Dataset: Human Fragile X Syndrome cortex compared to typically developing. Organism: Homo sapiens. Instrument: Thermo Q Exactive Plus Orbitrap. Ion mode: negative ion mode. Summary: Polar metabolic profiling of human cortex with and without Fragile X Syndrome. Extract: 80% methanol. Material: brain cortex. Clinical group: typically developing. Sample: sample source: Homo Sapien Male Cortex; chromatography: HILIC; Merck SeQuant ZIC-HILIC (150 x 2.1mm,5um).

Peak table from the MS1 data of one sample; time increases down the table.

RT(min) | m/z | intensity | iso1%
9.57 | 326.989 | 7.9e4 | -
9.57 | 196.894 | 5.2e4 | -
9.57 | 239.034 | 5.0e4 | -
9.57 | 479.870 | 4.2e4 | -
9.57 | 445.017 | 3.7e4 | -
9.58 | 288.997 | 8.3e4 | -
9.60 | 219.978 | 9.1e4 | -
9.60 | 555.865 | 7.6e4 | -
9.60 | 209.012 | 3.9e4 | -
9.60 | 202.119 | 3.8e4 | -
9.62 | 457.888 | 2.0e5 | 7
9.62 | 167.996 | 1.4e5 | -
9.62 | 78.955 | 1.3e5 | -
9.62 | 382.136 | 4.7e4 | 28
9.62 | 531.920 | 4.4e4 | -
9.62 | 173.118 | 4.2e4 | -
9.62 | 359.911 | 3.7e4 | -
9.63 | 245.114 | 8.2e4 | -
9.63 | 437.177 | 4.4e4 | 16
9.64 | 132.056 | 2.3e5 | -
9.64 | 145.050 | 1.9e5 | -
9.64 | 96.965 | 1.8e5 | -
9.64 | 83.024 | 1.5e5 | -
9.64 | 96.975 | 6.7e4 | -
9.64 | 216.916 | 6.6e4 | -
9.64 | 92.024 | 6.2e4 | -
9.64 | 82.040 | 6.1e4 | -
9.64 | 152.926 | 6.0e4 | -
9.64 | 110.035 | 4.3e4 | -
9.64 | 81.044 | 4.1e4 | -
9.64 | 206.163 | 3.8e4 | -
9.65 | 433.943 | 5.8e4 | -
9.67 | 219.062 | 1.5e5 | -
9.67 | 176.927 | 1.2e5 | -
9.67 | 135.944 | 6.4e4 | -
9.67 | 201.113 | 4.2e4 | -
9.67 | 164.115 | 3.8e4 | -
9.67 | 452.802 | 3.8e4 | -
9.69 | 136.948 | 1.5e5 | -
9.69 | 80.964 | 8.4e4 | -
9.69 | 201.051 | 7.5e4 | -
9.69 | 307.007 | 7.3e4 | -
9.69 | 231.135 | 6.0e4 | -
9.69 | 177.939 | 5.8e4 | -
9.69 | 294.928 | 5.3e4 | -
9.70 | 308.058 | 5.2e4 | -
9.72 | 316.869 | 3.1e5 | -
9.72 | 80.962 | 2.5e5 | -
9.72 | 207.044 | 2.1e5 | -
9.72 | 442.053 | 1.2e5 | 15
9.72 | 488.878 | 8.9e4 | -
9.72 | 652.757 | 6.8e4 | -
9.72 | 148.043 | 6.0e4 | -
9.72 | 314.893 | 5.3e4 | -
9.72 | 474.813 | 5.3e4 | -
9.72 | 510.861 | 4.6e4 | -
9.72 | 155.107 | 4.1e4 | -
9.72 | 388.821 | 4.0e4 | 39
9.72 | 346.987 | 3.8e4 | -
9.74 | 178.939 | 2.8e5 | -
9.74 | 198.917 | 2.2e5 | -
9.74 | 78.965 | 1.2e5 | -
9.74 | 91.039 | 8.3e4 | -
9.74 | 78.951 | 8.2e4 | -
9.74 | 78.935 | 7.9e4 | -
9.75 | 552.959 | 8.4e4 | -
9.75 | 634.746 | 5.0e4 | -
9.75 | 478.922 | 4.7e4 | -
9.77 | 115.075 | 3.1e5 | -
9.77 | 412.870 | 2.5e5 | 18
9.77 | 390.901 | 2.1e5 | -
9.77 | 412.883 | 1.7e5 | -
9.77 | 610.800 | 1.6e5 | 7
9.77 | 118.950 | 9.9e4 | -
9.77 | 534.805 | 9.4e4 | -
9.77 | 298.859 | 8.9e4 | -
9.77 | 398.886 | 7.3e4 | -
9.77 | 141.091 | 7.3e4 | -
9.77 | 162.957 | 7.1e4 | -
9.77 | 554.779 | 6.9e4 | -
9.77 | 103.002 | 6.8e4 | -
9.77 | 113.054 | 6.6e4 | -
9.77 | 79.962 | 4.7e4 | -
9.77 | 232.902 | 4.6e4 | -
9.77 | 198.905 | 4.4e4 | -
9.77 | 442.554 | 4.0e4 | -
9.77 | 288.132 | 4.0e4 | -
9.77 | 380.945 | 3.9e4 | -
9.77 | 436.828 | 2.3e5 | -
9.79 | 159.065 | 9.9e4 | -
9.79 | 133.008 | 9.1e4 | -
9.79 | 416.851 | 8.9e4 | -
9.79 | 426.819 | 5.2e4 | 18
9.79 | 97.149 | 4.3e4 | -
9.81 | 133.007 | 9.6e4 | -
9.81 | 176.943 | 8.8e4 | -
9.81 | 145.086 | 5.6e4 | -
9.84 | 96.972 | 2.4e5 | -
9.84 | 134.027 | 2.2e5 | -
9.84 | 96.979 | 5.4e4 | -
9.84 | 330.880 | 5.1e4 | -
9.86 | 143.107 | 3.0e5 | 10
9.86 | 96.959 | 1.7e5 | -
9.86 | 89.020 | 9.0e4 | -
9.86 | 374.957 | 6.1e4 | -
9.88 | 238.977 | 2.9e5 | 6
9.88 | 231.098 | 1.4e5 | -
9.88 | 116.006 | 1.3e5 | -
9.88 | 194.937 | 9.1e4 | -
9.88 | 615.923 | 6.4e4 | -
9.88 | 222.058 | 5.0e4 | -
9.88 | 235.076 | 4.4e4 | -
9.88 | 431.037 | 4.2e4 | -
9.89 | 409.146 | 8.3e4 | 22
9.91 | 261.029 | 3.2e5 | -
9.91 | 78.960 | 1.0e5 | -
9.91 | 72.992 | 9.0e4 | -
9.91 | 210.007 | 8.2e4 | -
9.91 | 194.938 | 6.9e4 | -
9.91 | 276.980 | 6.8e4 | -
9.91 | 259.013 | 5.3e4 | -
9.91 | 179.047 | 4.8e4 | -
9.91 | 232.990 | 4.7e4 | -
9.91 | 93.016 | 4.2e4 | -
9.91 | 312.978 | 3.8e4 | -
9.91 | 423.162 | 9.6e4 | 26
9.91 | 237.980 | 7.0e4 | -
9.91 | 434.864 | 4.2e4 | -
9.91 | 351.038 | 3.6e4 | -
9.91 | 349.022 | 3.6e4 | -
9.93 | 357.000 | 2.5e5 | -
9.93 | 505.989 | 2.2e5 | -
9.93 | 275.022 | 1.9e5 | 12
9.93 | 494.000 | 1.4e5 | -
9.93 | 517.946 | 7.1e4 | -
9.93 | 394.846 | 6.5e4 | -
9.93 | 118.040 | 5.8e4 | -
9.93 | 266.968 | 5.2e4 | -
9.93 | 356.862 | 4.1e4 | -
9.93 | 496.933 | 4.0e4 | -
9.93 | 341.019 | 3.9e4 | -
9.94 | 515.984 | 3.5e4 | -
9.96 | 387.010 | 2.7e5 | 13
9.96 | 83.024 | 2.2e5 | -
9.96 | 132.056 | 2.2e5 | -
9.96 | 96.965 | 1.7e5 | -
9.96 | 133.017 | 1.3e5 | -
9.96 | 179.047 | 1.2e5 | -
9.96 | 91.029 | 1.1e5 | -
9.96 | 122.035 | 1.1e5 | -
9.96 | 148.051 | 1.1e5 | -
9.96 | 121.051 | 1.0e5 | -
9.96 | 120.056 | 1.0e5 | -
9.96 | 105.045 | 8.4e4 | -
9.96 | 134.035 | 7.5e4 | -
9.96 | 243.042 | 7.2e4 | -
9.96 | 133.051 | 7.0e4 | -
9.96 | 225.985 | 6.9e4 | -
9.96 | 95.024 | 6.6e4 | -
9.96 | 147.067 | 6.2e4 | -
9.96 | 274.025 | 5.0e4 | -
9.96 | 133.063 | 4.9e4 | -
9.96 | 613.961 | 4.4e4 | -
9.96 | 173.117 | 3.9e4 | -
9.96 | 434.852 | 3.8e4 | -
9.96 | 339.200 | 1.6e5 | 23
9.96 | 296.870 | 1.1e5 | -
9.96 | 237.902 | 9.8e4 | -
9.96 | 256.910 | 6.3e4 | -
9.96 | 336.887 | 6.0e4 | -
9.96 | 238.899 | 6.0e4 | -
9.96 | 396.023 | 5.8e4 | -
9.96 | 238.906 | 3.9e4 | -
9.98 | 311.169 | 3.6e5 | -
9.98 | 121.028 | 3.3e5 | -
9.98 | 170.996 | 1.6e5 | -
9.98 | 171.006 | 1.5e5 | -
9.98 | 316.954 | 1.4e5 | -
9.98 | 255.913 | 1.2e5 | -
9.98 | 398.956 | 1.2e5 | -
9.98 | 402.995 | 8.5e4 | 11
9.98 | 294.029 | 7.0e4 | -
9.98 | 189.003 | 6.4e4 | -
9.98 | 199.001 | 5.7e4 | -
9.98 | 138.952 | 5.1e4 | -
9.98 | 194.038 | 4.1e4 | -
9.98 | 437.979 | 4.1e4 | -
9.98 | 515.969 | 3.5e4 | -
9.98 | 325.184 | 3.5e5 | 20
9.98 | 314.880 | 2.5e5 | -
9.98 | 379.069 | 1.4e5 | 13
9.98 | 695.077 | 5.1e4 | -
9.98 | 315.958 | 4.2e4 | -
9.98 | 256.917 | 4.2e4 | -
9.98 | 446.977 | 3.6e4 | -
10.00 | 71.012 | 2.2e5 | -
10.00 | 129.091 | 2.0e5 | -
10.00 | 369.977 | 1.7e5 | -
10.00 | 133.008 | 1.5e5 | -
10.00 | 265.148 | 1.2e5 | -
10.00 | 535.038 | 8.7e4 | 21
10.00 | 194.022 | 7.4e4 | -
10.00 | 163.024 | 6.9e4 | -
10.00 | 89.020 | 6.5e4 | -
10.00 | 166.974 | 6.4e4 | -
10.00 | 156.935 | 6.3e4 | -
10.00 | 202.942 | 6.0e4 | -
10.00 | 367.010 | 5.1e4 | -
10.00 | 527.958 | 5.0e4 | -
10.00 | 117.054 | 5.0e4 | -
10.00 | 148.006 | 4.7e4 | -
10.00 | 268.050 | 4.1e4 | -
10.00 | 273.038 | 3.9e4 | -
10.00 | 439.085 | 3.7e4 | -
10.00 | 186.114 | 3.7e4 | -
10.00 | 206.163 | 3.7e4 | -
10.01 | 252.924 | 2.4e5 | -
10.01 | 298.046 | 1.8e5 | -
10.01 | 318.989 | 9.3e4 | -
10.01 | 312.172 | 7.9e4 | -
10.01 | 349.977 | 5.0e4 | -
10.01 | 323.079 | 4.7e4 | -
10.01 | 235.913 | 4.7e4 | -
10.01 | 521.106 | 3.9e4 | -
10.01 | 429.943 | 3.8e4 | -
10.01 | 431.142 | 3.5e4 | -
10.03 | 300.979 | 3.5e5 | 6
10.03 | 175.946 | 2.3e5 | -
10.03 | 284.023 | 2.0e5 | -
10.03 | 105.018 | 1.6e5 | -
10.03 | 297.153 | 1.5e5 | -
10.03 | 394.067 | 1.4e5 | -
10.03 | 402.064 | 1.4e5 | 19
10.03 | 397.080 | 1.4e5 | -
10.03 | 362.996 | 1.1e5 | -
10.03 | 219.062 | 1.0e5 | -
10.03 | 176.943 | 9.7e4 | -
10.03 | 261.008 | 7.8e4 | -
10.03 | 329.022 | 7.2e4 | -
10.03 | 576.091 | 6.8e4 | -
10.03 | 89.026 | 6.3e4 | -
10.03 | 473.067 | 5.9e4 | -
10.03 | 449.153 | 5.7e4 | 28
10.03 | 176.950 | 5.7e4 | -
10.03 | 324.160 | 5.6e4 | -
10.03 | 365.053 | 5.5e4 | -
10.03 | 456.085 | 5.3e4 | -
10.03 | 166.065 | 4.8e4 | -
10.03 | 139.006 | 4.8e4 | -
10.03 | 378.073 | 4.8e4 | -
10.03 | 418.005 | 4.5e4 | -
10.03 | 355.010 | 4.3e4 | -
10.03 | 357.071 | 3.9e4 | -
10.03 | 597.100 | 3.8e4 | -
10.03 | 380.088 | 3.8e4 | -
10.03 | 593.124 | 3.5e4 | -
10.03 | 312.891 | 5.5e4 | -
10.03 | 399.041 | 4.8e4 | -
10.03 | 378.956 | 4.5e4 | -
10.05 | 75.007 | 1.3e5 | -
10.05 | 97.028 | 9.5e4 | -
10.05 | 381.085 | 9.0e4 | 31
10.05 | 500.093 | 6.9e4 | -
10.05 | 314.966 | 6.1e4 | -
10.05 | 349.054 | 5.9e4 | -
10.05 | 228.010 | 5.3e4 | -
10.05 | 299.003 | 5.0e4 | -
10.05 | 226.996 | 4.7e4 | -
10.05 | 661.075 | 3.9e4 | -
10.05 | 461.027 | 3.8e4 | -
10.06 | 403.147 | 3.5e4 | -
10.07 | 299.015 | 2.8e5 | -
10.07 | 555.155 | 2.6e5 | 21
10.07 | 236.988 | 1.9e5 | -
10.07 | 239.016 | 1.6e5 | 12
10.07 | 445.083 | 1.6e5 | -
10.07 | 554.158 | 1.3e5 | -
10.07 | 225.061 | 1.2e5 | -
10.07 | 113.023 | 1.1e5 | -
10.07 | 185.056 | 1.1e5 | -
10.07 | 383.100 | 1.1e5 | 22
10.07 | 581.210 | 9.2e4 | -
10.07 | 279.567 | 7.3e4 | 27
10.07 | 143.034 | 6.6e4 | -
10.07 | 355.034 | 5.7e4 | -
10.07 | 78.966 | 5.3e4 | -
10.07 | 482.102 | 4.7e4 | -
10.07 | 506.992 | 4.4e4 | -
10.07 | 259.141 | 4.3e4 | -
10.07 | 302.147 | 3.6e4 | -
10.08 | 260.125 | 1.7e5 | -
10.08 | 235.991 | 4.0e4 | -
10.10 | 274.141 | 3.6e5 | 14
10.10 | 201.037 | 3.1e5 | -
10.10 | 246.073 | 2.3e5 | 8
10.10 | 547.169 | 2.2e5 | 26
10.10 | 99.007 | 2.2e5 | -
10.10 | 159.029 | 1.5e5 | -
10.10 | 285.050 | 1.3e5 | -
10.10 | 205.052 | 1.2e5 | -
10.10 | 177.040 | 1.2e5 | -
10.10 | 131.034 | 1.1e5 | -
10.10 | 360.011 | 1.1e5 | -
10.10 | 159.077 | 8.3e4 | -
10.10 | 380.133 | 7.9e4 | -
10.10 | 235.013 | 7.1e4 | -
10.10 | 551.200 | 6.7e4 | -
10.10 | 228.062 | 5.5e4 | -
10.10 | 546.173 | 5.4e4 | -
10.10 | 444.089 | 5.2e4 | -
10.10 | 83.012 | 5.0e4 | -
10.10 | 234.062 | 4.8e4 | -
10.10 | 255.075 | 3.9e4 | -
10.10 | 422.089 | 3.7e4 | -
10.10 | 276.084 | 5.5e4 | -
10.10 | 602.223 | 5.2e4 | -
10.12 | 96.008 | 2.8e5 | -
10.12 | 141.018 | 2.4e5 | -
10.12 | 219.036 | 2.1e5 | -
10.12 | 426.065 | 1.1e5 | -
10.12 | 221.033 | 4.1e4 | -
10.13 | 319.044 | 1.6e5 | 16
10.13 | 401.075 | 1.0e5 | 15
10.13 | 292.097 | 9.7e4 | -
10.15 | 282.034 | 1.8e5 | -
10.15 | 74.023 | 1.6e5 | -
10.15 | 217.029 | 1.5e5 | -
10.15 | 124.006 | 1.4e5 | -
10.15 | 127.050 | 9.6e4 | -
10.15 | 307.080 | 9.1e4 | 14
10.15 | 104.034 | 8.0e4 | -
10.15 | 179.066 | 6.9e4 | -
10.15 | 214.048 | 6.5e4 | -
10.15 | 375.100 | 5.8e4 | -
10.15 | 272.089 | 5.1e4 | -
10.15 | 239.115 | 5.0e4 | -
10.15 | 275.096 | 4.9e4 | -
10.15 | 117.074 | 4.8e4 | -
10.15 | 179.080 | 4.8e4 | -
10.15 | 233.114 | 3.6e4 | -
10.15 | 238.127 | 4.4e4 | -
10.17 | 195.050 | 3.4e5 | -
10.17 | 114.055 | 2.8e5 | -
10.17 | 287.078 | 2.6e5 | -
10.17 | 406.183 | 2.4e5 | 19
10.17 | 179.048 | 1.7e5 | -
10.17 | 221.012 | 1.3e5 | -
10.17 | 203.103 | 1.2e5 | -
10.17 | 364.056 | 3.7e4 | -
10.17 | 97.149 | 3.7e4 | -
10.17 | 277.074 | 3.6e4 | -
10.17 | 528.181 | 1.2e5 | 24
10.17 | 241.083 | 1.1e5 | 18
10.17 | 355.064 | 4.3e4 | -
10.17 | 302.911 | 3.6e4 | -
10.17 | 285.027 | 3.6e4 | -
10.19 | 96.008 | 3.9e5 | -
10.19 | 306.113 | 3.7e5 | 10
10.19 | 184.985 | 3.1e5 | -
10.19 | 207.014 | 2.8e5 | -
10.19 | 133.032 | 6.6e4 | -
10.19 | 398.132 | 6.6e4 | 17
10.19 | 118.050 | 5.9e4 | -
10.19 | 289.116 | 5.2e4 | -
10.19 | 171.040 | 4.3e4 | -
10.19 | 216.051 | 4.3e4 | -
10.19 | 186.114 | 4.2e4 | -
10.19 | 148.043 | 4.1e4 | -
10.19 | 485.098 | 3.7e4 | -
10.22 | 175.024 | 3.7e5 | -
10.22 | 130.050 | 3.0e5 | -
10.22 | 83.024 | 1.7e5 | -
10.22 | 152.985 | 1.6e5 | -
10.22 | 163.061 | 1.1e5 | -
10.22 | 188.056 | 1.1e5 | -
10.22 | 114.018 | 9.9e4 | -
10.22 | 346.126 | 8.4e4 | -
10.22 | 110.035 | 7.9e4 | -
10.22 | 123.055 | 7.0e4 | -
10.22 | 156.029 | 6.3e4 | -
10.22 | 191.055 | 4.6e4 | -
10.22 | 742.070 | 4.3e4 | -
10.22 | 465.151 | 6.0e4 | -
10.24 | 350.103 | 1.1e5 | -
10.24 | 182.045 | 7.5e4 | -
10.24 | 173.008 | 7.5e4 | -
10.24 | 75.771 | 6.1e4 | -
10.24 | 71.268 | 4.0e4 | -
10.25 | 536.069 | 4.9e4 | 27
10.26 | 226.035 | 1.9e5 | -
10.26 | 393.081 | 5.0e4 | -
10.26 | 341.109 | 4.7e4 | -
10.26 | 428.079 | 4.7e4 | -
10.26 | 108.037 | 4.0e4 | -
10.27 | 303.107 | 6.2e4 | -
10.29 | 304.062 | 9.1e4 | -
10.29 | 576.091 | 7.1e4 | -
10.29 | 403.065 | 4.9e4 | -
10.31 | 523.058 | 5.9e4 | -
10.32 | 285.086 | 8.4e4 | 15
